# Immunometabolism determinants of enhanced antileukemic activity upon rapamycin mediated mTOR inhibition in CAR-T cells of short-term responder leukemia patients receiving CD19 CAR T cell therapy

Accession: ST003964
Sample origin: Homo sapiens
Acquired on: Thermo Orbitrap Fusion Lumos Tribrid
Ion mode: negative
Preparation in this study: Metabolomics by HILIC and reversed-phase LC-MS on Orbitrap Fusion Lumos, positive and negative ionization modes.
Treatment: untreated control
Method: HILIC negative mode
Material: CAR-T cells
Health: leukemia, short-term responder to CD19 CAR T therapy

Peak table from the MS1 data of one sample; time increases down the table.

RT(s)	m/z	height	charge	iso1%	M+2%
42	112.9823	1.1e5	-	-	-
43	94.9807	4.8e5	-	-	-
43	113.9943	2.1e5	-	-	-
43	116.9246	1.1e5	-	-	-
43	116.9236	9.2e4	-	-	-
43	114.9206	5.8e4	-	-	-
43	288.0095	9.9e4	-	-	-
43	288.0294	5.1e4	-	-	-
45	485.0003	6.2e4	-	-	-
45	116.9365	4.9e4	-	-	-
46	134.8947	5.9e5	-	-	-
46	116.9334	1.4e5	-	-	-
46	296.9815	7.3e4	-	-	-
46	223.7983	6.1e4	-	-	-
46	246.9842	4.9e4	-	-	-
47	105.9605	1.2e5	-	-	-
47	120.0203	5.4e4	-	-	-
47	98.9491	2.1e5	-	-	-
47	112.9901	1.2e5	-	-	-
47	158.9313	7.2e4	-	-	-
47	100.9461	6.2e4	-	-	-
48	132.9235	6.7e4	-	-	-
48	299.1865	5.5e4	-	-	-
49	156.9985	8.0e4	-	-	-
49	121.0139	4.8e4	-	-	-
49	125.0357	4.4e4	-	-	-
49	120.0166	7.4e4	-	-	-
49	94.0047	5.5e4	-	-	-
49	159.1026	5.4e4	-	-	-
50	116.9329	1.3e5	-	-	-
50	355.1949	1.3e5	-	-	-
50	239.0672	1.1e5	-	-	-
50	158.9467	8.6e4	-	-	-
50	285.1169	6.6e4	-	-	-
50	327.1637	4.2e5	1	27	-
50	341.1793	3.3e5	1	22	-
50	489.2778	9.4e4	-	-	-
50	441.2036	7.9e4	-	-	-
50	461.2104	6.1e4	-	-	-
51	283.0682	4.1e5	-	-	-
